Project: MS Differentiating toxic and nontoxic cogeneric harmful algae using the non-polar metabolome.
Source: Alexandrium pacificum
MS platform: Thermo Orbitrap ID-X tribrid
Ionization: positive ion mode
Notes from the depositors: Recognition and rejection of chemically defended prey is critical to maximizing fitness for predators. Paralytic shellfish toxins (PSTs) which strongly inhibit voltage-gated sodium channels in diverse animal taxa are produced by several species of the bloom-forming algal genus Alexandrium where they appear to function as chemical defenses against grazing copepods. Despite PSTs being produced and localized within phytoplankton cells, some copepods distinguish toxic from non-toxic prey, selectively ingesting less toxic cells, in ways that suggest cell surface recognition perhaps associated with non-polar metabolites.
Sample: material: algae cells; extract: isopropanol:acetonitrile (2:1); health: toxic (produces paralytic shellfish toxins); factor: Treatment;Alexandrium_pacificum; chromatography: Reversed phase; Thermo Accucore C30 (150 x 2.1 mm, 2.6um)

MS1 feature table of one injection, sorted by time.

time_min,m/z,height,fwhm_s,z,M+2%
4.50,772.574,9.5e5,4,1,-
4.50,694.541,8.7e5,5,1,-
4.50,828.578,7.8e5,3,-,-
4.50,678.509,6.9e5,3,1,-
4.50,616.494,6.5e5,7,1,-
4.50,922.677,6.3e5,4,1,-
4.50,1273.956,5.2e5,2,1,-
4.51,313.274,8.5e5,6,-,-
4.52,1221.924,2.4e6,5,1,44
4.52,640.530,9.9e5,6,1,-
4.52,687.496,7.1e5,4,1,-
4.52,173.449,7.1e5,6,-,-
4.53,1242.985,1.2e6,4,1,-
4.53,569.456,1.1e6,4,1,-
4.53,587.467,9.5e5,5,-,-
4.53,725.518,6.8e5,5,1,-
4.54,631.540,3.1e6,7,-,-
4.54,651.439,2.5e6,6,-,-
4.54,660.547,1.1e6,7,-,-
4.54,311.237,1.0e6,5,-,-
4.54,718.646,5.2e5,7,1,-
4.55,653.523,1.3e6,5,1,-
4.56,750.586,2.4e6,4,1,11
4.56,632.544,2.1e6,4,1,-
4.56,850.617,1.6e6,4,1,-
4.56,848.588,1.1e6,3,1,-
4.56,1363.060,1.0e6,3,1,37
4.56,676.599,8.8e5,7,1,-
4.56,482.457,5.9e5,3,-,-
4.56,676.572,5.5e5,3,-,-
4.57,652.442,9.0e5,6,-,-
4.57,790.559,7.9e5,4,1,-
4.57,972.692,7.1e5,4,1,-
4.59,424.451,1.7e6,6,1,-
4.59,756.598,1.1e6,4,1,-
4.59,339.289,6.3e5,6,1,-
4.60,610.184,1.5e6,4,1,38
4.60,774.609,1.1e6,5,1,-
4.60,776.583,6.7e5,7,1,24
4.61,639.498,5.3e5,3,-,-
4.62,754.619,3.6e6,4,1,15
4.62,1129.685,2.3e6,6,1,28
4.62,661.480,2.2e6,7,1,-
4.62,780.635,8.4e5,6,1,29
4.62,1273.956,5.3e5,3,1,-
4.63,709.573,6.0e5,7,-,-
4.63,800.661,5.5e5,4,1,-
4.64,684.556,1.8e6,5,1,-
4.64,761.512,7.4e5,5,1,14
4.65,784.588,1.1e6,4,1,15
4.65,914.651,7.1e5,7,1,25
4.66,632.525,4.3e6,5,1,10
4.66,806.614,1.4e6,4,1,12
4.66,958.734,6.1e5,7,-,-
4.66,942.682,5.5e5,6,1,28
4.67,637.480,8.6e5,6,1,-
4.67,759.567,6.1e5,4,1,-
4.67,660.556,5.8e5,5,1,-
4.68,478.389,1.3e6,13,1,-
4.68,962.708,6.7e5,4,1,-
4.68,1042.771,5.8e5,7,1,-
4.68,1004.755,5.5e5,4,1,31
4.68,704.523,5.3e5,6,1,-
4.69,550.629,2.3e6,4,1,7
4.69,986.708,6.5e5,7,1,-
4.69,934.677,5.5e5,5,1,-
4.69,416.373,5.5e5,15,-,-
4.70,436.342,1.5e6,15,1,-
4.70,707.703,9.1e5,8,1,14
4.70,1028.755,8.8e5,7,1,-
4.70,492.405,6.5e5,13,1,-
4.70,586.519,3.7e6,4,1,7
4.70,1054.653,2.9e6,7,1,24
4.70,958.677,8.8e5,7,1,22
4.71,749.677,2.1e6,4,1,14
4.71,626.512,1.8e6,4,1,13
4.71,949.605,1.2e6,4,1,20
4.71,495.441,5.8e5,4,1,-
4.71,413.266,5.5e5,8,1,-
4.72,535.433,4.2e6,3,1,8
4.72,1047.877,3.3e6,3,1,25
4.72,530.478,9.2e5,4,1,-
4.74,602.481,2.1e6,4,1,-
4.74,689.586,1.3e6,4,1,-
4.74,647.539,1.2e6,4,1,9
4.74,703.602,7.8e5,4,1,-
4.74,624.463,6.6e5,3,1,-
4.75,775.692,3.9e6,6,1,13
4.75,987.904,5.6e5,4,1,21
4.76,780.575,2.3e6,6,1,11
4.77,1123.909,7.3e5,4,1,35
4.77,635.544,7.3e5,2,-,-
4.78,498.536,3.1e6,5,1,9
4.78,843.755,1.8e6,4,1,17
4.78,526.567,1.3e6,5,1,-
4.78,475.460,1.2e6,6,-,-
4.78,497.515,1.1e6,4,1,-
4.78,571.472,8.6e5,5,1,-
4.78,993.053,8.2e5,3,1,-
4.78,593.525,7.1e5,4,1,-
4.78,1063.935,6.9e5,4,1,35
4.78,337.274,6.4e5,5,1,-
4.78,1353.006,6.2e5,3,1,-
4.78,1139.966,5.5e5,4,1,32
4.79,688.551,3.2e6,4,1,12
4.79,1041.953,1.5e6,3,1,28
4.79,1117.985,1.5e6,3,1,28
4.79,665.514,1.4e6,4,1,13
4.79,1275.972,1.3e6,4,1,47
4.79,716.583,1.2e6,4,1,17
4.79,693.507,1.1e6,4,1,14
4.79,772.594,1.0e6,5,1,14
4.79,703.470,8.3e5,4,1,-
4.79,313.274,5.5e5,5,1,-
4.80,920.698,4.2e6,4,1,25
4.80,1199.940,1.8e6,4,1,35
4.80,589.483,1.8e6,4,1,11
4.80,617.550,6.7e5,4,1,-
4.80,709.552,5.2e5,4,1,-
4.81,634.541,1.8e6,4,1,9
4.81,618.509,7.4e5,6,1,-
4.82,721.646,8.6e5,5,1,-
4.82,566.598,1.7e6,3,1,-
4.82,1268.956,1.2e6,3,1,41
4.82,580.614,1.1e6,4,1,-
4.82,1344.987,1.1e6,3,1,46
4.82,619.541,5.4e5,6,1,-
4.83,479.494,4.1e6,4,1,6
4.83,660.557,1.2e6,5,1,-
4.83,1225.956,8.7e5,4,1,41
4.83,1102.849,6.0e5,6,1,23
4.84,637.480,4.2e6,6,1,11
4.84,1294.972,1.8e6,4,1,34
4.84,707.492,1.7e6,6,-,-
4.84,615.498,9.5e5,5,1,-
4.84,1141.940,9.0e5,4,1,36
4.85,736.543,3.9e6,6,1,15
4.85,721.507,7.9e5,4,1,-
4.85,1251.972,7.1e5,4,1,55
4.85,597.488,5.8e5,5,-,-
4.85,792.606,5.3e5,5,1,22
4.86,722.527,9.8e5,6,1,19
4.87,685.436,2.6e6,6,1,12
4.87,1299.927,1.1e6,4,1,37
4.87,1398.989,6.1e5,4,1,45
4.88,808.630,2.9e6,4,1,11
4.88,702.567,6.5e5,4,1,-
4.88,965.670,6.4e5,16,1,-
4.89,813.585,7.6e5,4,1,-
4.90,786.603,1.5e6,4,1,18
4.90,763.527,1.4e6,4,1,-
4.91,737.512,5.3e5,6,1,14
4.92,732.556,1.9e6,3,1,15
4.92,589.502,1.6e6,6,-,-
4.93,786.588,2.8e6,3,-,-
4.93,730.541,2.5e6,2,-,-
4.93,630.509,1.4e6,2,-,-
4.93,822.755,1.3e6,3,-,-
4.93,828.635,1.2e6,2,1,-
4.93,728.604,1.1e6,4,-,-
4.93,658.541,9.4e5,2,1,-
4.93,397.415,7.1e5,4,-,-
4.94,565.423,1.1e6,6,1,10
4.94,960.692,6.3e5,8,1,-
4.94,778.560,6.0e5,6,1,-
4.94,749.677,5.2e5,6,1,-
4.95,644.525,1.2e6,6,1,-
4.95,1054.771,1.1e6,6,1,29
4.95,588.520,6.4e5,6,1,10
4.95,593.475,6.1e5,6,1,-
4.95,992.697,5.6e5,12,1,-
4.96,870.682,3.0e6,5,1,17
4.96,587.465,2.3e6,4,1,7
4.96,984.692,9.1e5,5,1,21
4.96,1012.724,8.5e5,4,1,18
4.96,1068.786,7.3e5,4,1,25
4.97,582.509,3.8e6,4,1,7
4.97,964.666,8.3e5,14,-,-
4.97,988.724,6.4e5,8,1,20
4.98,1030.771,7.7e5,8,1,-
4.99,670.541,6.6e5,4,1,-
5.00,747.661,1.9e6,4,1,14
5.00,804.575,1.4e6,5,1,-
5.00,580.614,7.3e5,6,1,9
5.00,786.646,6.9e5,5,1,-
5.01,687.496,4.2e6,5,1,11
5.01,661.480,3.9e6,6,1,10
5.01,806.591,3.1e6,4,1,12
5.01,710.572,2.6e6,6,1,14
5.01,479.493,2.2e6,4,1,5
5.01,684.556,2.0e6,8,1,12
5.01,436.342,1.6e6,16,-,-
5.01,566.598,1.4e6,5,1,10
5.02,416.373,7.1e5,14,-,-
5.05,732.556,1.9e6,6,-,-
5.05,737.512,5.2e5,6,1,-
5.07,287.201,1.4e6,8,-,-
5.07,944.719,7.7e5,7,1,-
5.07,644.561,7.0e5,8,1,-
5.07,313.274,5.9e5,5,1,-
5.08,588.499,3.6e6,8,-,-
5.08,660.556,2.4e6,5,-,-
5.08,560.467,2.1e6,7,1,-
5.08,630.546,1.9e6,7,1,-
5.08,692.619,1.8e6,4,1,10
5.08,706.635,1.3e6,4,1,9
5.08,615.498,1.1e6,5,-,-
5.08,650.572,8.8e5,4,1,-
5.09,1251.971,1.2e6,4,1,44
5.09,622.541,6.3e5,4,1,-
5.11,966.682,9.2e5,24,-,-
5.11,774.601,6.2e5,5,1,-
5.11,1024.724,5.8e5,3,1,21
5.14,1006.771,1.4e6,4,1,22
5.14,964.724,9.2e5,5,1,22
5.14,800.617,7.2e5,6,1,-
5.15,663.496,1.5e6,5,1,-
5.15,936.692,1.0e6,5,1,17
5.15,1020.786,9.0e5,4,1,19
5.16,684.203,4.1e6,4,1,31
5.16,606.546,1.5e6,9,1,10
5.16,686.572,6.6e5,5,-,-
5.16,413.266,5.3e5,23,-,-
5.17,661.555,3.4e6,5,1,5
5.17,735.661,2.2e6,6,1,15
5.17,583.470,7.5e5,7,-,-
5.17,717.618,3.6e6,5,1,10
5.18,784.588,3.3e6,5,1,14
5.18,693.578,1.0e6,6,1,13
5.19,761.677,3.8e6,6,1,14
5.19,812.619,7.9e5,4,1,-
5.19,789.543,6.5e5,5,1,-
5.19,582.509,5.3e5,7,1,-
5.20,729.618,1.3e6,6,1,10
5.20,642.513,1.3e6,7,1,-
5.20,743.633,8.2e5,5,1,12
5.21,629.523,1.8e6,5,1,-
5.21,687.571,9.0e5,5,1,-
5.21,994.713,6.9e5,12,1,-
5.21,721.664,5.3e5,2,-,-
5.22,741.575,1.7e6,4,1,13
5.22,652.599,1.6e6,4,1,11
5.22,1014.739,1.6e6,5,1,27
5.22,694.646,7.3e5,6,1,-
5.22,882.624,6.1e5,5,1,36
5.23,1056.786,2.4e6,5,1,27
5.23,1070.802,1.5e6,5,1,29
5.24,607.541,2.8e6,6,1,-
5.24,986.708,2.7e6,6,1,20
5.24,1246.030,5.8e5,6,-,-
5.25,624.640,4.1e6,5,1,7
5.25,655.539,3.8e6,7,1,9
5.25,582.593,1.8e6,5,1,7
5.25,566.514,1.1e6,4,1,-
5.25,967.685,7.2e5,23,-,-
5.25,1068.669,5.8e5,5,1,27
5.25,1080.786,5.5e5,4,1,-
5.26,678.614,3.3e6,8,1,12
5.26,638.656,3.2e6,6,1,11
5.26,538.483,1.3e6,4,1,-
5.26,578.514,1.3e6,11,1,-
5.26,567.438,1.2e6,10,1,-
5.26,521.457,1.0e6,4,1,-
5.26,629.454,7.8e5,6,1,-
5.26,734.677,7.5e5,8,-,-
5.27,636.556,3.4e6,4,1,9
5.27,1010.708,1.3e6,4,1,23
5.27,257.190,1.1e6,5,1,-
5.27,239.179,9.4e5,5,1,-
5.27,1199.016,7.6e5,4,1,41
5.27,681.468,7.4e5,6,1,-
5.28,573.488,4.1e6,4,1,7
5.28,290.220,1.3e6,5,1,-
5.28,335.258,8.5e5,4,1,-
5.28,1247.033,5.4e5,6,1,-
5.28,624.556,1.6e6,4,1,12
5.28,799.605,8.8e5,4,1,-
5.29,720.662,1.8e6,8,1,-
5.31,908.530,2.2e6,5,-,-
5.31,560.471,1.7e6,4,1,-
5.31,515.413,8.4e5,5,1,-
5.32,996.642,2.9e6,4,1,26
5.32,891.527,2.7e6,5,1,20
5.32,532.439,2.1e6,5,1,8
5.32,704.630,2.0e6,6,1,12
5.32,639.496,1.9e6,4,1,7
5.32,681.554,1.9e6,6,1,10
5.32,746.677,1.7e6,5,1,12
5.32,1088.834,1.5e6,5,1,26
5.32,1010.658,1.1e6,4,1,25
5.32,1229.987,9.9e5,4,1,34
5.32,931.520,9.7e5,4,1,30
5.32,912.538,9.0e5,5,1,-
5.32,760.693,6.6e5,5,1,18
5.32,537.395,6.1e5,4,1,-
5.33,662.572,5.8e5,4,1,-
5.33,602.518,5.4e5,4,1,-
5.34,840.573,6.8e5,4,1,-
5.35,765.543,7.4e5,5,1,-
5.36,788.619,7.3e5,4,1,-
5.36,1004.797,5.9e5,6,1,-
5.37,632.561,3.0e6,6,1,7
5.37,944.719,6.2e5,6,1,38
5.38,613.624,2.0e6,5,1,8
5.38,646.577,1.3e6,6,1,-
5.38,548.501,8.3e5,4,1,-
5.38,627.640,7.9e5,5,1,-
5.38,1189.008,7.5e5,4,1,35
5.38,949.675,6.0e5,9,-,-
5.39,719.594,2.4e6,4,1,11
5.39,924.693,1.4e6,4,1,-
5.39,564.535,6.7e5,6,1,-
5.39,866.651,5.7e5,10,-,-
5.40,685.551,1.0e6,3,1,-
5.40,691.562,8.8e5,3,-,-
5.40,919.685,5.6e5,5,-,-
5.40,1299.047,3.4e6,4,1,40
5.40,735.661,1.2e6,5,1,-
5.40,311.237,1.1e6,6,1,-
5.40,702.547,8.1e5,6,1,-
5.40,962.708,7.1e5,7,1,-
5.41,679.470,2.0e6,5,1,13
5.41,632.525,1.8e6,6,1,11
5.41,385.274,1.1e6,7,1,-
5.41,731.484,8.9e5,5,1,-
5.41,992.697,8.0e5,9,1,-
5.41,173.448,6.5e5,4,-,-
5.41,735.734,6.2e5,7,-,-
5.41,860.661,5.4e5,6,1,-
5.42,924.525,8.5e5,4,-,-
5.42,969.701,8.1e5,8,-,-
5.42,951.690,7.3e5,19,-,-
5.42,907.522,7.2e5,5,-,-
5.42,928.533,6.5e5,4,1,-
5.42,900.672,6.0e5,5,-,-
5.43,173.449,6.4e5,7,-,-
5.45,774.609,3.0e6,5,1,12
5.45,1325.063,1.3e6,3,1,50
5.45,927.529,7.2e5,4,-,-
5.45,612.535,5.9e5,6,-,-
5.46,1330.018,3.7e6,4,1,49
5.46,667.530,3.6e6,4,1,10
5.46,339.289,2.8e6,4,1,-
5.46,923.553,1.5e6,4,1,-
5.46,948.671,1.1e6,8,-,-
5.46,968.698,1.0e6,10,-,-
5.46,891.527,8.0e5,4,-,-
5.46,779.564,7.4e5,4,-,-
5.46,1351.078,5.9e5,3,1,-
5.46,717.578,5.2e5,5,1,-
5.47,693.614,2.1e6,4,1,14
5.47,649.519,1.6e6,4,1,17
5.47,782.593,1.1e6,6,1,26
5.47,452.483,7.1e5,4,1,-
5.47,536.504,6.5e5,5,1,-
5.47,1010.658,6.1e5,3,1,-
5.47,936.693,6.1e5,6,-,-
5.48,1356.034,2.4e6,4,1,41
5.48,719.630,1.4e6,5,1,16
5.48,705.486,1.1e6,5,1,-
5.48,711.567,1.0e6,4,1,-
5.48,950.687,9.0e5,20,-,-
5.48,757.499,5.8e5,5,1,-
5.48,944.698,5.4e5,8,1,-
5.49,886.677,2.2e6,4,1,23
5.50,1012.724,2.6e6,4,1,24
5.50,956.755,1.2e6,5,1,20
5.50,970.771,1.0e6,5,1,-
5.50,914.708,7.0e5,7,1,-
5.51,1082.802,2.0e6,5,1,31
5.51,1096.818,1.5e6,4,1,31
5.51,1040.755,1.1e6,4,1,-
5.51,610.483,2.7e6,4,1,11
5.51,593.456,1.8e6,4,1,10
5.52,815.559,4.2e6,5,1,17
5.52,910.677,6.3e5,6,1,25
5.53,792.575,1.2e6,5,1,16
5.53,960.771,6.8e5,6,1,21
5.53,479.392,5.7e5,8,1,-
5.53,638.514,5.5e5,4,1,-
5.54,436.342,1.8e6,10,1,6
5.54,980.755,5.3e5,6,1,26
5.55,492.405,8.3e5,11,1,-
5.56,616.530,1.0e6,16,1,11
5.58,733.609,2.4e6,6,1,14
5.58,413.266,8.1e5,9,-,-
5.58,416.373,7.5e5,9,1,-
5.58,840.573,5.4e5,5,1,-
5.61,631.452,5.3e5,5,1,-
5.62,558.509,2.0e6,4,1,9
5.62,1098.985,5.6e5,3,1,36
5.63,523.472,1.0e6,5,1,-
5.64,483.516,1.1e6,3,-,-
5.64,630.513,7.1e5,4,1,-
5.65,1129.956,3.1e6,5,1,32
5.67,549.488,1.9e6,5,1,-
5.68,315.232,8.6e5,13,1,-
5.68,1048.000,8.3e5,4,1,24
5.68,1151.016,8.2e5,4,1,53
5.68,588.499,7.7e5,17,1,-
